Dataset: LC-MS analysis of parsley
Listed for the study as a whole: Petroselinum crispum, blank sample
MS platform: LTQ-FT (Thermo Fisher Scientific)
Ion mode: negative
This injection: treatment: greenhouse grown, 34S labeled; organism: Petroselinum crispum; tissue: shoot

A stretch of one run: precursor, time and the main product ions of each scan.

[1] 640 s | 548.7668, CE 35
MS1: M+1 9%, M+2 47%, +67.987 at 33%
peaks <- data.frame(mz = c(212.6915, 296.8131, 380.5356, 463.7087, 464.5582),
  intensity = c(2, 19, 79, 9, 100))

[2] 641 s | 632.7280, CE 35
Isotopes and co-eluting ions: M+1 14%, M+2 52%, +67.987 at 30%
peaks <- data.frame(mz = c(296.7812, 380.1519, 380.7536, 464.4914, 546.7109, 547.6692, 548.3962),
  intensity = c(13, 9, 38, 77, 1, 6, 100))

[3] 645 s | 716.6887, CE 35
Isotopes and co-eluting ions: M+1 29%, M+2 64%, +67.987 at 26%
peaks <- data.frame(mz = c(296.7320, 464.3545, 548.3516, 631.6092, 632.4749),
  intensity = c(7, 40, 100, 15, 56))

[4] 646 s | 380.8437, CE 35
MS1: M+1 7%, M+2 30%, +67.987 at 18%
peaks <- data.frame(mz = c(128.9607, 212.8104, 296.7599),
  intensity = c(6, 5, 100))

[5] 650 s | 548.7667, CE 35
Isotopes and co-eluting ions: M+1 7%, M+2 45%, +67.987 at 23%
peaks <- data.frame(mz = c(212.8837, 296.7872, 380.0078, 380.6870, 464.4326),
  intensity = c(2, 21, 11, 73, 100))

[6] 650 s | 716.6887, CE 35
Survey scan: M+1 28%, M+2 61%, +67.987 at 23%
peaks <- data.frame(mz = c(380.3364, 380.9655, 462.7411, 464.4008, 544.8219, 546.6192, 548.2805, 549.0403, 631.8657, 632.4959),
  intensity = c(28, 19, 3, 47, 3, 3, 100, 2, 50, 61))

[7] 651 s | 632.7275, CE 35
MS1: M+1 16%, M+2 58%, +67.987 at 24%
peaks <- data.frame(mz = c(296.8839, 379.9152, 462.8892, 464.0471, 464.6590, 546.7676, 548.4117),
  intensity = c(3, 10, 2, 14, 49, 2, 100))

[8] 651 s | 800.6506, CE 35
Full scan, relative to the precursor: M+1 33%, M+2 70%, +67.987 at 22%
peaks <- data.frame(mz = c(296.7540, 379.9785, 463.9505, 547.7950, 548.5203, 631.6429, 632.3303, 714.3235, 715.2361, 716.2358),
  intensity = c(9, 4, 6, 14, 100, 10, 97, 2, 1, 75))

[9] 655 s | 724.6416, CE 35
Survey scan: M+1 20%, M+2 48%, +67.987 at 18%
peaks <- data.frame(mz = c(472.7004, 556.6011, 586.6946, 588.7111, 638.5671, 640.4500),
  intensity = c(4, 17, 28, 8, 5, 100))

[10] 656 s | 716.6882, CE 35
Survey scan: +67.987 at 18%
peaks <- data.frame(mz = c(464.7873, 486.8592, 546.4720, 548.6270, 626.7442, 630.5372, 632.6099),
  intensity = c(1, 3, 2, 20, 2, 6, 100))

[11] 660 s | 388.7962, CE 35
peaks <- data.frame(mz = c(302.8294, 304.8582),
  intensity = c(4, 100))

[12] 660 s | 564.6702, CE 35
peaks <- data.frame(mz = c(396.8516, 478.6125, 480.7183),
  intensity = c(2, 5, 100))

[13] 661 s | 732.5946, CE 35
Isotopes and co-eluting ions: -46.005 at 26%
peaks <- data.frame(mz = c(564.6796, 594.6918, 645.4722, 646.5540, 648.3854),
  intensity = c(14, 4, 1, 7, 100))

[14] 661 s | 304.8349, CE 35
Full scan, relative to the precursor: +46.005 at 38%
peaks <- data.frame(mz = c(128.9461, 218.9364, 220.8734),
  intensity = c(1, 4, 100))

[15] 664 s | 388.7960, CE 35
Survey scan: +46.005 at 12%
peaks <- data.frame(mz = c(220.9533, 302.9517, 304.9061),
  intensity = c(1, 3, 100))

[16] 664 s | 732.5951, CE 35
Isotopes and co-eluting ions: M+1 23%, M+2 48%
peaks <- data.frame(mz = c(480.6520, 556.0303, 564.5190, 594.6645, 646.4147, 648.4327),
  intensity = c(1, 2, 13, 2, 5, 100))

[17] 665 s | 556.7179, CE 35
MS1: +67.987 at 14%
peaks <- data.frame(mz = c(388.6754, 470.6628, 472.5596),
  intensity = c(6, 4, 100))

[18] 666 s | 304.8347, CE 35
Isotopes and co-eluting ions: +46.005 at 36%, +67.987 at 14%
peaks <- data.frame(mz = c(128.8450, 218.9696, 220.8316),
  intensity = c(1, 3, 100))

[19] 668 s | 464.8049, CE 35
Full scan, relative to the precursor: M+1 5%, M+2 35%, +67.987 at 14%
peaks <- data.frame(mz = c(212.7895, 296.2188, 296.8257, 378.1250, 379.1435, 381.4246),
  intensity = c(9, 11, 100, 4, 4, 2))

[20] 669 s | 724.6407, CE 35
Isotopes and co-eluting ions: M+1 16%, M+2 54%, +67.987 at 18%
peaks <- data.frame(mz = c(472.8863, 556.4001, 587.2047, 597.6989, 637.6768, 638.7852, 639.7925, 640.4236, 641.0994, 679.0813),
  intensity = c(4, 18, 2, 2, 2, 6, 23, 53, 100, 17))

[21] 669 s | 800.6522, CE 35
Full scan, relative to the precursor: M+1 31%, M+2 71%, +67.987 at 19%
peaks <- data.frame(mz = c(296.8842, 548.3160, 629.6521, 630.5975, 631.9149, 632.5775, 634.3761, 713.8163, 715.7595, 716.4719),
  intensity = c(6, 90, 5, 4, 36, 82, 4, 6, 69, 100))

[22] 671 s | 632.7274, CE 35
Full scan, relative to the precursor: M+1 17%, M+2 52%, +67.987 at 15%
peaks <- data.frame(mz = c(296.9745, 378.0842, 429.1298, 464.5150, 496.5767, 506.6146, 547.9612, 548.6064, 581.4277, 614.9891),
  intensity = c(5, 4, 4, 75, 3, 3, 19, 100, 2, 3))

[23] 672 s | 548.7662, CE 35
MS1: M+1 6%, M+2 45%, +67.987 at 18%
peaks <- data.frame(mz = c(296.1562, 296.8530, 323.1545, 380.0829, 380.6873, 462.0046, 463.5443, 464.4275),
  intensity = c(2, 13, 3, 17, 54, 2, 5, 100))

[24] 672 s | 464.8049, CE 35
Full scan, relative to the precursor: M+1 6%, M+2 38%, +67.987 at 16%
peaks <- data.frame(mz = c(212.7931, 264.9306, 280.7126, 290.8107, 297.2539, 328.9213, 350.1896, 378.0840, 379.0821, 404.8509),
  intensity = c(67, 3, 2, 2, 4, 4, 3, 100, 34, 5))

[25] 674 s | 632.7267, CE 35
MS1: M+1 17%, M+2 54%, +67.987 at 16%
peaks <- data.frame(mz = c(296.7628, 333.2552, 378.0786, 380.6550, 463.9092, 496.7358, 522.0353, 534.0859, 548.3627, 549.2270),
  intensity = c(7, 3, 2, 16, 16, 3, 4, 5, 100, 4))

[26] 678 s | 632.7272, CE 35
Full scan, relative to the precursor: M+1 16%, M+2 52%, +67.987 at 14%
peaks <- data.frame(mz = c(296.7127, 378.2038, 378.8986, 464.5144, 496.1603, 546.0323, 547.9622, 548.6070, 560.2680, 614.8557),
  intensity = c(8, 7, 4, 88, 10, 4, 18, 100, 8, 3))

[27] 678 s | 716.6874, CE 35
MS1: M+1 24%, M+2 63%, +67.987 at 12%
peaks <- data.frame(mz = c(375.1089, 380.2951, 537.0516, 548.2264, 548.9233, 568.2067, 631.6365, 632.3334, 644.8205, 670.4835),
  intensity = c(17, 18, 6, 61, 9, 12, 24, 100, 8, 16))

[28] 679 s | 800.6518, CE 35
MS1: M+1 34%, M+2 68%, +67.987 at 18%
peaks <- data.frame(mz = c(296.7027, 380.4554, 464.4881, 548.3167, 631.7671, 632.4885, 713.4232, 715.9379, 716.6355, 754.5641),
  intensity = c(5, 12, 31, 100, 13, 79, 5, 77, 43, 5))

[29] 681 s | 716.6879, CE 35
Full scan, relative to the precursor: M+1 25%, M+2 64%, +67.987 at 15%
peaks <- data.frame(mz = c(375.1416, 464.6719, 533.9470, 546.7737, 548.3591, 549.0363, 631.9522, 632.5824, 669.8668, 698.2297),
  intensity = c(7, 28, 8, 7, 93, 8, 22, 100, 11, 9))

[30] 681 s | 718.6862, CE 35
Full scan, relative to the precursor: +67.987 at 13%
peaks <- data.frame(mz = c(380.7074, 466.7457, 550.4747, 551.1456, 553.9074, 603.9228, 632.4742, 634.5457, 662.4603, 672.9798),
  intensity = c(5, 6, 36, 5, 8, 12, 6, 100, 3, 3))
